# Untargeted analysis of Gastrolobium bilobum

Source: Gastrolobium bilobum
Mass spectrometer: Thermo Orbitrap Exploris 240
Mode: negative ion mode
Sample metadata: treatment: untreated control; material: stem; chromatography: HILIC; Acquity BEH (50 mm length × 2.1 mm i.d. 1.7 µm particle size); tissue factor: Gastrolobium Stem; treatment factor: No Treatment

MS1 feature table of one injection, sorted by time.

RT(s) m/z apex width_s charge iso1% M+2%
71 323.023 6.5e4 4 - - -
71 337.069 4.8e4 1 - - -
71 342.877 4.7e4 3 - - -
71 68.996 9.6e4 1 - - -
71 131.035 4.7e4 2 - - -
72 342.104 2.3e5 3 1 24 -
72 149.046 2.2e5 7 - - -
72 301.093 9.3e4 2 - - -
72 346.979 4.4e4 2 - - -
72 248.922 1.2e5 3 - - -
72 378.068 9.2e4 2 - - -
72 275.906 8.3e4 5 - - -
72 328.079 8.8e4 1 - - -
72 144.943 7.7e4 9 - - -
72 191.932 6.8e4 1 - - -
72 203.074 4.5e4 1 - - -
72 207.919 3.1e5 8 - - -
72 185.022 7.5e4 5 - - -
72 162.940 8.7e4 5 - - -
72 255.011 4.5e4 3 - - -
72 326.903 5.0e4 7 - - -
72 292.896 4.9e4 5 - - -
72 197.963 7.6e4 8 - - -
73 452.214 1.2e5 2 - - -
73 239.904 1.1e5 3 - - -
73 124.984 1.4e5 5 - - -
73 265.877 8.4e4 7 - - -
73 195.906 7.9e4 5 - - -
73 299.919 5.2e4 4 - - -
73 212.885 2.4e5 5 - - -
73 168.887 1.4e5 6 - - -
73 276.036 5.4e5 2 1 14 -
73 84.009 1.2e5 2 - - -
73 435.224 8.0e4 5 - - -
73 248.887 4.5e4 4 - - -
73 258.026 1.9e5 2 - - -
73 420.115 1.0e5 2 - - -
73 240.036 6.1e4 6 - - -
73 403.125 4.9e4 3 - - -
73 245.895 1.8e5 4 - - -
73 240.902 1.4e5 3 - - -
73 485.130 1.2e5 1 - - -
73 502.120 8.8e4 1 - - -
73 445.176 8.4e4 3 - - -
73 491.141 5.0e4 1 - - -
73 213.917 5.0e4 3 - - -
73 243.899 4.3e5 4 - - -
73 224.909 2.2e5 6 - - -
73 170.884 5.6e4 5 - - -
74 226.909 7.8e4 4 - - -
74 508.131 7.3e4 2 - - -
74 390.104 5.9e4 2 - - -
74 210.867 5.5e4 5 - - -
74 297.153 4.5e4 7 - - -
74 188.895 6.2e4 7 - - -
74 495.170 5.8e4 2 - - -
74 325.151 5.6e4 2 - - -
74 427.182 2.6e5 2 1 23 -
74 186.898 1.7e5 6 - - -
74 451.138 1.1e5 2 - - -
74 529.154 6.5e4 2 - - -
74 361.114 5.5e5 4 1 17 -
74 331.104 1.4e5 2 - - -
74 213.883 1.3e5 4 - - -
74 429.101 7.9e4 2 - - -
74 188.949 6.3e4 4 - - -
74 461.167 4.0e5 2 1 21 -
74 351.085 1.3e5 2 - - -
74 121.039 4.7e4 2 - - -
74 394.099 3.1e5 2 1 13 -
74 68.996 1.2e5 3 - - -
74 175.981 8.1e4 5 - - -
74 353.082 5.0e4 3 - - -
74 122.894 4.5e4 3 - - -
74 363.973 4.4e4 4 - - -
75 89.024 5.1e5 8 - - -
75 379.108 8.8e4 2 - - -
75 145.942 6.2e4 9 - - -
75 353.849 5.2e4 6 - - -
75 209.919 4.6e4 4 - - -
75 377.109 2.1e5 2 - - -
75 189.932 1.5e5 14 - - -
75 506.188 2.3e5 2 1 33 -
75 458.152 1.5e5 2 - - -
75 489.198 1.1e5 2 - - -
75 197.009 6.2e4 2 - - -
75 188.933 1.3e5 22 - - -
75 171.947 4.6e4 4 - - -
75 189.077 2.8e5 2 - - -
75 441.161 7.0e4 2 - - -
75 163.004 6.4e4 7 - - -
75 408.823 5.9e4 5 - - -
75 146.966 5.4e5 2 - - -
75 163.929 6.6e4 10 - - -
75 482.789 4.8e4 4 - - -
75 335.171 4.5e4 2 - - -
75 186.864 4.5e4 6 - - -
76 161.876 5.2e4 4 - - -
76 238.858 5.1e4 4 - - -
76 68.014 4.9e4 7 - - -
